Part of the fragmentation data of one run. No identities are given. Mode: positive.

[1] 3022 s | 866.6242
> 784.6243 = 100
> 823.6113 = 70
> 821.6787 = 68
> 263.1627 = 55
> 653.0951 = 53
> 744.7721 = 52
> 729.6416 = 52
> 824.6566 = 46
> 499.2707 = 45
> 808.3860 = 44
> 810.2770 = 43
> 849.1085 = 39
> 681.7571 = 37
> 390.0941 = 35
> 283.3488 = 34
> 538.7339 = 33
> 483.1640 = 32
> 727.4580 = 32

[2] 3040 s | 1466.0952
> 733.5690 = 100
> 732.6053 = 81
> 734.5579 = 23
> 747.5704 = 15
> 746.5818 = 11
> 916.6234 = 6
> 1406.0372 = 4
> 915.6375 = 4
> 748.5837 = 3

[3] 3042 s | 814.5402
> 673.6130 = 100
> 716.6577 = 19
> 629.2579 = 15
> 630.1196 = 11
> 771.7156 = 7
> 677.6017 = 5
> 796.8363 = 4

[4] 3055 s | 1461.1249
> 915.5962 = 100
> 732.5819 = 68
> 729.5995 = 62
> 746.5520 = 10
> 730.5009 = 5
> 731.7357 = 5
> 743.5697 = 4
> 912.7220 = 3
> 913.6526 = 3
> 916.3441 = 2

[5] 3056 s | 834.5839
> 184.0872 = 100
> 649.6234 = 84
> 736.6935 = 57
> 747.6200 = 29
> 185.1413 = 28
> 627.6787 = 27
> 208.0046 = 13
> 378.3480 = 11
> 792.7502 = 10
> 565.9500 = 9
> 568.2791 = 8
> 651.7078 = 7
> 643.6646 = 6
> 551.1129 = 6
> 413.2946 = 6
> 816.7301 = 5
> 754.6003 = 4
> 450.3175 = 4

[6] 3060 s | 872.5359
> 222.0134 = 100
> 120.9659 = 22
> 673.5154 = 21
> 651.5338 = 9
> 124.0367 = 9
> 487.2211 = 2
> 443.2527 = 2
> 102.0548 = 2

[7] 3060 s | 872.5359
> 771.5500 = 100
> 673.6309 = 96
> 221.9516 = 83
> 651.6652 = 21
> 674.6052 = 15
> 530.6196 = 12
> 689.4532 = 10
> 785.5999 = 7
> 249.0391 = 7
> 853.8075 = 6
> 588.3857 = 6
> 547.5242 = 4
> 772.2302 = 4
> 687.3563 = 4
> 263.2260 = 3
> 453.2176 = 3
> 770.3856 = 2
> 649.7814 = 2

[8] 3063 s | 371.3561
> 261.1452 = 100
> 245.1851 = 88
> 217.2016 = 87
> 162.0473 = 78
> 259.2617 = 76
> 244.1732 = 66
> 288.3547 = 57
> 260.2997 = 55
> 289.2973 = 54
> 231.2349 = 51
> 274.3163 = 49
> 219.1777 = 49
> 175.1005 = 44
> 234.2078 = 43
> 248.2096 = 39
> 203.0856 = 38
> 206.2040 = 37
> 204.1638 = 37

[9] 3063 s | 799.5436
> 184.0727 = 100
> 222.0129 = 54
> 195.0023 = 48
> 341.3056 = 20
> 120.9652 = 16
> 799.5456 = 15
> 223.0142 = 10
> 605.5365 = 9
> 458.7405 = 8
> 115.0550 = 7
> 529.8657 = 7
> 95.0378 = 7
> 469.1566 = 6
> 630.8649 = 6
> 474.1391 = 6
> 652.5092 = 6
> 369.9500 = 6
> 618.6437 = 6

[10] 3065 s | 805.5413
> 746.5676 = 100
> 787.6960 = 93
> 649.7950 = 78
> 293.3516 = 74
> 665.5782 = 74
> 719.3024 = 54
> 620.4886 = 53
> 627.9564 = 50
> 749.4067 = 46
> 651.6071 = 44
> 707.6495 = 39
> 763.4866 = 36
> 312.2219 = 34
> 268.1096 = 32
> 743.6451 = 31
> 647.5574 = 29
> 341.2350 = 27
> 311.3019 = 26

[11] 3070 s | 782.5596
> 184.0368 = 100
> 657.6655 = 14
> 615.5331 = 13
> 692.8459 = 13
> 658.6411 = 12
> 662.6570 = 10
> 544.3746 = 6
> 723.7795 = 5
> 752.3146 = 5

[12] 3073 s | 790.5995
> 605.4742 = 100
> 692.5088 = 69
> 649.6086 = 49
> 650.6050 = 46
> 184.0020 = 46
> 653.7179 = 20
> 772.7010 = 8
> 341.3061 = 4
> 648.6359 = 4
> 732.7358 = 4
> 651.6104 = 4
> 526.4277 = 4
> 606.4414 = 4
> 647.6018 = 3
> 435.5267 = 3
> 628.5782 = 3
> 390.2375 = 3
> 773.6422 = 2

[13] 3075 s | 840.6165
> 655.6339 = 100
> 781.4241 = 74
> 742.7916 = 21
> 657.3051 = 20
> 653.8446 = 19
> 782.5216 = 18
> 796.9427 = 15
> 739.7288 = 14
> 699.6907 = 13
> 654.6697 = 11
> 656.4296 = 11
> 797.5560 = 10
> 218.0320 = 9
> 184.0475 = 7
> 456.3643 = 6
> 368.3494 = 6
> 634.4902 = 6
> 577.5120 = 5

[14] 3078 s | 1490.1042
> 758.5620 = 100
> 732.5477 = 96
> 772.5721 = 15
> 746.5822 = 13
> 941.6764 = 7
> 915.6755 = 6
> 1431.1207 = 6
> 783.6149 = 3
> 817.7223 = 2
> 707.6139 = 2
> 733.4493 = 2

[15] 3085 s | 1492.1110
> 758.6936 = 100
> 733.7030 = 97
> 732.7242 = 76
> 759.5740 = 49
> 747.8188 = 37
> 760.7463 = 23
> 734.5878 = 15
> 772.7656 = 12
> 943.7047 = 12
> 942.8164 = 11
> 844.0066 = 9
> 916.6902 = 8
> 817.7240 = 8
> 1432.2200 = 8
> 941.6984 = 7
> 745.8747 = 7
> 773.7970 = 5
> 748.7758 = 4

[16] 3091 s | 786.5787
> 184.0728 = 100
> 186.0772 = 41
> 185.0765 = 39
> 187.0806 = 9
> 124.9995 = 8
> 127.0037 = 3

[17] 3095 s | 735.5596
> 184.0729 = 100
> 185.0765 = 32
> 186.0773 = 24
> 124.9996 = 4
> 187.0809 = 3

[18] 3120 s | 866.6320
> 807.5221 = 100
> 683.4637 = 46
> 848.6042 = 17
> 681.4418 = 13
> 482.2285 = 11
> 684.1847 = 8
> 520.3202 = 6
> 682.5593 = 6
> 629.6444 = 6
> 644.3461 = 5
> 584.0101 = 5
> 806.3383 = 5
> 184.0282 = 4
> 457.3183 = 3

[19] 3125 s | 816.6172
> 675.5698 = 100
> 631.7699 = 47
> 758.5811 = 16
> 629.7307 = 11
> 577.7103 = 9
> 630.6676 = 9
> 549.4865 = 9
> 773.2632 = 8
> 550.4554 = 8
> 799.6904 = 8
> 676.7407 = 7
> 548.2369 = 6
> 522.2109 = 6
> 716.6652 = 5
> 718.3521 = 4
> 674.5083 = 4
> 753.8472 = 4
> 579.8298 = 3

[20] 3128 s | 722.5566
> 184.0430 = 100
> 185.0771 = 48
> 185.9726 = 15
> 624.8466 = 8
> 598.6747 = 7
> 466.3129 = 6
> 494.5057 = 5
> 367.2753 = 3
> 368.2686 = 3
> 480.3553 = 2
> 576.7366 = 2

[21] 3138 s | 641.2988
> 283.3241 = 100
> 311.3030 = 50
> 355.4151 = 19
> 359.1867 = 17
> 255.2805 = 16
> 265.1706 = 15
> 135.1540 = 12
> 612.0652 = 5

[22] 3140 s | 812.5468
> 627.5700 = 100
> 184.0062 = 34
> 769.5911 = 28
> 714.5784 = 24
> 671.6298 = 23
> 185.0476 = 20
> 186.0149 = 19
> 187.2383 = 4
> 628.2244 = 4

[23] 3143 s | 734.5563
> 184.0006 = 100
> 185.0156 = 32
> 186.0607 = 8

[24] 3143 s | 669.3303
> 557.6327 = 100
> 545.5388 = 68
> 413.8251 = 66
> 203.1789 = 37
> 392.2018 = 35
> 291.3258 = 25
> 541.5544 = 25
> 145.0254 = 19
> 347.1080 = 17

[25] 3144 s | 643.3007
> 626.2153 = 100
> 267.2491 = 31
> 268.3123 = 18
> 342.0303 = 16
> 269.2830 = 15
> 340.0508 = 6
> 627.0039 = 3
> 341.0647 = 3
> 624.1941 = 2

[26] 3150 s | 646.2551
> 627.8566 = 100
> 413.3101 = 33
> 599.5383 = 21
> 616.8428 = 17
> 474.2827 = 15
> 614.5176 = 10

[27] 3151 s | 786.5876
> 183.9823 = 100
> 743.4996 = 59
> 645.5923 = 57
> 185.0342 = 26
> 185.9803 = 16
> 663.4906 = 6
> 786.5873 = 4
> 521.4250 = 4
> 744.6171 = 3

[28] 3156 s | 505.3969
> 407.4752 = 100
> 446.5857 = 67
> 449.3458 = 17

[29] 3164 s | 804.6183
> 621.4828 = 100
> 146.9816 = 61
> 184.0730 = 60
> 745.4741 = 15
> 599.5013 = 14
> 221.0693 = 9
> 313.2715 = 8
> 593.2401 = 7
> 169.9469 = 7
> 195.9782 = 7
> 599.1709 = 7
> 792.5151 = 7
> 432.4570 = 7
> 198.9811 = 6
> 473.0994 = 6
> 679.4382 = 6
> 294.8679 = 5

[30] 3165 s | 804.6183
> 745.5485 = 100
> 649.7141 = 37
> 761.5656 = 28
> 681.4568 = 23
> 663.6133 = 19
> 786.5403 = 18
> 306.9905 = 14
> 530.3282 = 14
> 447.4401 = 13
> 576.9491 = 11
> 706.6467 = 9
> 746.5077 = 6
> 184.1455 = 6

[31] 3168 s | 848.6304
> 198.0637 = 100
> 594.1932 = 80
> 666.5869 = 77
> 736.6552 = 63
> 829.9756 = 60
> 830.8247 = 59
> 665.3594 = 55
> 582.3375 = 51
> 803.9545 = 49
> 789.5919 = 38
> 623.4473 = 37
> 792.5428 = 31
> 504.3457 = 20

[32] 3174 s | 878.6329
> 651.3500 = 100
> 793.7983 = 92
> 791.5352 = 88
> 820.7003 = 64
> 834.3784 = 30
> 818.5073 = 15

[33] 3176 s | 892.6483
> 709.5205 = 100
> 833.5663 = 95
> 874.6104 = 19
> 557.1368 = 11
> 476.4276 = 11
> 832.5381 = 9
> 876.2838 = 9
> 603.7946 = 8
> 505.3838 = 8
> 433.2502 = 7
> 472.3062 = 5
> 608.2751 = 5
> 684.6013 = 5
> 624.7961 = 4
> 372.3882 = 3
> 533.4972 = 3
> 805.8384 = 2

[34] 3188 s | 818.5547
> 677.5623 = 100
> 434.3288 = 23
> 759.5554 = 22
> 184.0869 = 12
> 800.6533 = 11
> 676.6539 = 11
> 675.5234 = 6
> 607.6713 = 6
> 720.6370 = 6
> 635.5594 = 4
> 385.3572 = 4
> 552.3658 = 3
> 633.5701 = 2

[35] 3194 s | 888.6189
> 283.0180 = 100
> 623.4980 = 33
> 262.0833 = 27
> 146.9815 = 25
> 747.4844 = 20
> 606.5526 = 17
> 284.0206 = 13
> 184.0725 = 11
> 806.5662 = 9
> 601.5109 = 7
> 703.5651 = 7
> 485.5213 = 6
> 322.8734 = 5
> 472.9738 = 5
> 265.0042 = 5
> 91.8909 = 5
> 246.2022 = 5
> 106.8655 = 5

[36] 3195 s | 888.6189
> 806.7416 = 100
> 283.0002 = 56
> 606.6559 = 40
> 703.6459 = 30
> 628.4499 = 22
> 870.7802 = 17
> 747.5554 = 14
> 801.6808 = 12
> 869.9717 = 11
> 605.6072 = 10
> 627.5091 = 9
> 262.1349 = 9
> 828.2388 = 8
> 829.5129 = 8
> 603.3967 = 7
> 790.5002 = 7
> 546.2756 = 7
> 564.6678 = 6

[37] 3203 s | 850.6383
> 568.2032 = 100
> 752.7292 = 91
> 225.1243 = 88
> 774.6328 = 54
> 223.0602 = 47
> 794.5088 = 39
> 832.6566 = 38
> 792.7513 = 37
> 704.6558 = 35
> 607.4756 = 34
> 522.3831 = 33
> 762.7163 = 32
> 315.3607 = 31
> 608.4519 = 29
> 582.5005 = 29
> 463.3005 = 24
> 218.0293 = 24
> 836.2472 = 21

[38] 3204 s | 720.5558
> 184.0116 = 100
> 579.6309 = 30
> 185.0008 = 23
> 186.0717 = 6

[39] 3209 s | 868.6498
> 850.5696 = 100
> 602.5234 = 50
> 727.5991 = 38
> 809.5543 = 28
> 508.9345 = 26
> 851.9883 = 25
> 744.5061 = 19
> 630.6066 = 15
> 731.7574 = 14
> 235.0946 = 14
> 472.2800 = 12
> 825.5115 = 12
> 812.4700 = 10
> 807.1521 = 8
> 576.7891 = 8
> 860.0013 = 7
> 808.1335 = 7
> 265.1612 = 6

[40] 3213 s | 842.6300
> 657.5797 = 100
> 656.6233 = 14
> 655.6029 = 11
> 701.5723 = 8
> 658.3815 = 3
> 744.6228 = 2

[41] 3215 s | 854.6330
> 627.6727 = 100
> 671.6340 = 67
> 795.5886 = 48
> 547.4907 = 42
> 748.4424 = 23
> 588.3816 = 21
> 585.3177 = 20
> 770.7058 = 18
> 724.6371 = 16
> 602.5085 = 15
> 756.4797 = 13
> 713.5494 = 12
> 429.4466 = 12
> 642.4020 = 11
> 357.2299 = 11
> 221.0860 = 11
> 494.4427 = 10
> 551.4553 = 9

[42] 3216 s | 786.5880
> 183.9368 = 100
> 185.0747 = 33
> 743.6241 = 13
> 186.0288 = 12
> 350.2280 = 5
> 480.4960 = 5
> 504.2843 = 4
> 688.8839 = 4
> 529.4561 = 3
> 225.2685 = 3
> 415.2139 = 2
> 663.5729 = 2
> 645.6324 = 2
> 498.2895 = 2
> 473.4104 = 2

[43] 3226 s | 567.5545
> 549.5611 = 100
> 509.6539 = 48
> 298.3188 = 19
> 426.3426 = 13
> 269.3322 = 10
> 341.3687 = 9
> 531.4875 = 9
> 313.3729 = 9
> 443.2899 = 6
> 367.1951 = 5
> 551.0105 = 5
> 224.9364 = 5
> 429.1165 = 5
> 511.2465 = 5
> 283.9916 = 5
> 283.0668 = 5
> 419.2071 = 5
> 508.2903 = 4

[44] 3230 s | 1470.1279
> 735.6035 = 100
> 734.6799 = 83
> 736.5726 = 31
> 749.6378 = 15
> 748.6350 = 11
> 918.6783 = 6
> 750.6110 = 5
> 917.6915 = 4
> 1410.1294 = 3
> 919.7064 = 2
> 1411.1155 = 2

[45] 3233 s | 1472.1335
> 184.0729 = 100
> 185.0765 = 21
> 186.0772 = 11
> 124.9995 = 4

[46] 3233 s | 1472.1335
> 736.6125 = 100
> 735.7310 = 94
> 738.6688 = 27
> 737.5972 = 23
> 749.6996 = 19
> 734.7357 = 17
> 751.6033 = 16
> 1421.9333 = 12
> 1413.1069 = 9
> 750.7279 = 7
> 918.5525 = 6
> 861.4167 = 4
> 819.8285 = 3
> 752.7029 = 3
> 497.4416 = 3
> 748.6935 = 2

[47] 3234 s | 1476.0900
> 734.7194 = 100
> 742.6855 = 99
> 738.6426 = 95
> 737.6102 = 57
> 740.7355 = 38
> 736.5773 = 37
> 917.6533 = 33
> 1417.1609 = 27
> 735.6045 = 19
> 739.6166 = 17
> 742.0743 = 15
> 756.4661 = 15
> 748.9191 = 14
> 923.8062 = 11
> 1291.9371 = 9
> 753.5552 = 8
> 1469.5143 = 8
> 819.6646 = 7

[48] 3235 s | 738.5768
> 184.0729 = 100
> 186.0772 = 46
> 185.0765 = 42
> 187.0806 = 11
> 124.9995 = 3

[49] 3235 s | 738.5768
> 184.0784 = 100
> 185.0134 = 68
> 185.9994 = 54
> 187.0920 = 18
> 597.5497 = 9
> 188.0462 = 7
> 479.2271 = 4

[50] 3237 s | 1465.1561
> 917.6322 = 100
> 734.6469 = 51
> 731.6772 = 38
> 748.6536 = 36
> 735.4344 = 11
> 732.5317 = 5
> 858.6379 = 5

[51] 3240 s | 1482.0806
> 734.6615 = 100
> 735.7525 = 58
> 1114.0918 = 55
> 746.7151 = 50
> 748.7162 = 25
> 747.6401 = 22
> 745.6261 = 22
> 1115.4491 = 19
> 750.7113 = 17
> 552.6433 = 12
> 760.6949 = 12
> 761.4275 = 12
> 918.7908 = 9
> 930.8574 = 9
> 1469.1984 = 8
> 1422.9399 = 5
> 749.6061 = 5
> 737.5464 = 4

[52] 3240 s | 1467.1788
> 732.6407 = 100
> 734.7301 = 75
> 918.6698 = 69
> 735.7358 = 55
> 731.6970 = 38
> 917.4320 = 29
> 919.7633 = 20
> 733.6171 = 14
> 736.7845 = 11
> 745.6934 = 10
> 858.5625 = 8
> 748.8578 = 4
> 749.5078 = 2

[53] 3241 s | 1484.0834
> 750.8157 = 100
> 749.6312 = 57
> 748.7056 = 53
> 734.7196 = 52
> 1469.2213 = 33
> 1470.2212 = 31
> 1468.5009 = 26
> 753.8070 = 24
> 735.7464 = 21
> 570.6705 = 19
> 694.6329 = 16
> 733.8605 = 13
> 1289.6406 = 8
> 931.9137 = 7
> 1466.3879 = 6
> 736.9208 = 6
> 746.1155 = 4

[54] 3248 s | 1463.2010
> 731.7191 = 100
> 914.7428 = 52
> 732.6047 = 46
> 915.8009 = 42
> 367.2419 = 4
> 713.7133 = 3
> 368.2092 = 3

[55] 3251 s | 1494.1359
> 760.6205 = 100
> 734.5775 = 89
> 774.6429 = 15
> 748.6314 = 13
> 943.6781 = 8
> 1435.1211 = 6
> 944.6475 = 5
> 761.5961 = 5
> 945.6233 = 5
> 917.6039 = 5
> 762.6164 = 3
> 732.6724 = 3

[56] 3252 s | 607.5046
> 279.3439 = 100
> 311.3262 = 21
> 219.1439 = 18
> 277.1802 = 16
> 323.1769 = 15
> 553.4378 = 9
> 173.1139 = 8
> 225.2841 = 8
> 175.0624 = 7
> 127.1631 = 6
> 515.6531 = 5
> 197.0677 = 5
> 267.3338 = 5
> 449.7252 = 4
> 248.2649 = 4
> 339.2005 = 4
> 309.1958 = 3
> 209.1040 = 3

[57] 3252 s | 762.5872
> 184.0230 = 100
> 185.0146 = 25
> 186.0267 = 12
> 488.9269 = 3
> 479.4269 = 3
> 621.7579 = 2

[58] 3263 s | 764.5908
> 184.0730 = 100
> 186.0774 = 44
> 185.0767 = 42
> 187.0807 = 10
> 124.9996 = 4

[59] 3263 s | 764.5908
> 183.9830 = 100
> 186.1122 = 57
> 185.0509 = 52
> 187.0490 = 47
> 623.6088 = 32
> 499.4016 = 13

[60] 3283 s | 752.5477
> 611.5286 = 100
> 610.5251 = 15
> 355.2791 = 8
> 609.5210 = 8
> 653.5677 = 8
> 354.2794 = 5
> 99.1165 = 4
> 752.5450 = 3
> 95.0853 = 3
> 356.2855 = 3
> 184.0741 = 2
> 119.0861 = 2
> 219.8091 = 2
> 527.1658 = 2

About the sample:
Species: Mus musculus
Mass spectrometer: LTQ Orbitrap Velos
Preparation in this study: MPLEx chloroform/methanol extraction of homogenized cortex, lipid phase analysed by reversed-phase LC-MS/MS (C18 HSS T3 150 mm column), positive mode, LTQ Orbitrap Velos.
Treatment: West Nile virus E218A mutant
Extract: MPLEx chloroform/methanol, lipid phase
Method: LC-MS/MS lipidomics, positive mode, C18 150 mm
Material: brain cortex
Time: 2 days
Strain: C57BL/6J
Dataset: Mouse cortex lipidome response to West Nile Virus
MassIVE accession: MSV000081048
